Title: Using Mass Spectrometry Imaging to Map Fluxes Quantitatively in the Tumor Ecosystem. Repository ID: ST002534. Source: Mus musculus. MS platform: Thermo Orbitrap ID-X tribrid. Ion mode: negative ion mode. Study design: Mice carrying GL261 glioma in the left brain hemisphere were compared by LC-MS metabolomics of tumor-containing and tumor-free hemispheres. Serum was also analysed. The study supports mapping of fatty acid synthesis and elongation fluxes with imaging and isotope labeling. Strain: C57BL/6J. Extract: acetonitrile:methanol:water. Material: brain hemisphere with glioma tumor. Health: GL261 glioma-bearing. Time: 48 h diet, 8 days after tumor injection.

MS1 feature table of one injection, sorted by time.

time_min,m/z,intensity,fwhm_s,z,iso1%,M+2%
13.60,262.904,3.6e3,14,-,-,-
13.60,360.797,2.9e3,14,-,-,-
13.60,458.756,2.7e3,10,-,-,-
13.60,496.711,2.5e3,16,-,-,-
13.60,258.927,2.3e3,16,-,-,-
13.60,95.985,1.9e3,22,-,-,-
13.60,510.718,1.7e3,16,-,-,-
13.60,97.984,1.5e3,14,-,-,-
13.60,117.955,1.5e3,18,-,-,-
13.60,242.895,1.5e3,14,-,-,-
13.64,292.828,2.2e4,14,-,-,-
13.64,260.906,2.2e4,16,-,-,-
13.64,154.915,2.0e4,12,-,-,-
13.64,336.817,1.2e4,14,-,-,-
13.64,436.774,7.0e3,14,-,-,-
13.64,374.773,6.9e3,14,-,-,-
13.64,210.882,6.4e3,14,-,-,-
13.64,182.910,6.2e3,14,-,-,-
13.64,294.826,5.3e3,14,-,-,-
13.64,93.019,5.1e3,50,-,-,-
13.64,160.953,4.2e3,20,-,-,-
13.64,350.825,3.5e3,18,-,-,-
13.64,388.780,3.5e3,18,-,-,-
13.64,160.954,3.1e3,20,-,-,-
13.64,139.975,2.8e3,18,-,-,-
13.64,156.914,2.6e3,14,-,-,-
13.64,97.041,2.4e3,164,-,-,-
13.64,474.730,2.4e3,12,-,-,-
13.64,376.771,2.4e3,14,-,-,-
13.64,310.890,1.8e3,20,-,-,-
13.64,240.858,1.5e3,12,-,-,-
13.64,160.957,1.4e3,14,-,-,-
13.64,212.880,1.4e3,14,-,-,-
13.67,100.965,1.6e4,18,-,-,-
13.67,161.953,8.8e3,20,-,-,-
13.67,298.862,4.0e3,16,-,-,-
13.67,338.815,2.8e3,14,-,-,-
13.67,124.040,2.5e3,28,-,-,-
13.67,438.772,2.5e3,14,-,-,-
13.67,296.874,2.1e3,18,-,-,-
13.67,536.730,2.0e3,12,-,-,-
13.67,512.687,1.9e3,10,-,-,-
13.67,430.740,1.9e3,12,-,-,-
13.67,214.917,1.5e3,22,-,-,-
13.67,114.936,1.4e3,22,-,-,-
13.70,250.869,9.2e3,20,-,-,-
13.70,306.835,7.0e3,20,-,-,-
13.70,312.869,6.9e3,20,-,-,-
13.70,214.911,6.6e3,26,-,-,-
13.70,134.047,5.9e3,24,-,-,-
13.70,103.042,3.2e3,20,-,-,-
13.70,121.029,3.0e3,14,-,-,-
13.70,450.781,2.3e3,16,-,-,-
13.70,308.833,1.8e3,18,-,-,-
13.70,244.911,1.4e3,12,-,-,-
13.73,98.025,5.0e3,12,-,-,-
13.73,272.892,4.6e3,26,-,-,-
13.73,102.056,3.2e3,55,-,-,-
13.73,75.009,2.8e3,90,-,-,-
13.73,116.964,2.7e3,10,-,-,-
13.73,74.025,2.7e3,24,-,-,-
13.73,91.024,2.2e3,16,-,-,-
13.73,161.945,1.9e3,20,-,-,-
13.73,488.737,1.8e3,12,-,-,-
13.73,94.983,1.6e3,20,-,-,-
13.73,86.025,1.6e3,31,-,-,-
13.73,502.744,1.5e3,20,-,-,-
13.77,85.030,3.7e3,47,-,-,-
13.77,156.950,2.8e3,20,-,-,-
13.80,88.040,7.2e3,8,-,-,-
13.80,372.807,3.9e3,22,-,-,-
13.80,486.771,1.8e3,10,-,-,-
13.83,112.052,1.4e4,122,-,-,-
13.83,116.928,7.4e3,10,-,-,-
13.83,290.861,7.3e3,28,-,-,-
13.83,90.971,5.1e3,12,-,-,-
13.83,426.832,4.1e3,16,-,-,-
13.83,464.788,3.0e3,14,-,-,-
13.83,412.799,1.7e3,10,-,-,-
13.83,174.965,1.5e3,26,-,-,-
13.83,118.009,1.4e3,18,-,-,-
13.87,133.014,6.5e3,12,-,-,-
13.87,448.814,4.2e3,12,-,-,-
13.87,142.051,2.1e3,8,-,-,-
13.87,252.905,2.1e3,16,-,-,-
13.87,602.795,1.7e3,8,-,-,-
13.87,272.879,1.5e3,18,-,-,-
13.90,388.877,8.3e3,14,-,-,-
13.90,83.025,4.3e3,8,-,-,-
13.90,111.020,2.5e3,159,-,-,-
13.90,94.001,1.9e3,46,-,-,-
13.90,88.988,1.8e3,10,-,-,-
13.90,452.815,1.8e3,10,-,-,-
13.90,412.834,1.7e3,18,-,-,-
13.90,136.040,1.6e3,62,-,-,-
13.90,470.797,1.5e3,8,-,-,-
13.90,173.009,1.4e3,44,-,-,-
13.94,410.859,8.1e3,12,-,-,-
13.94,274.887,6.0e3,12,-,-,-
13.94,432.840,5.7e3,12,-,-,-
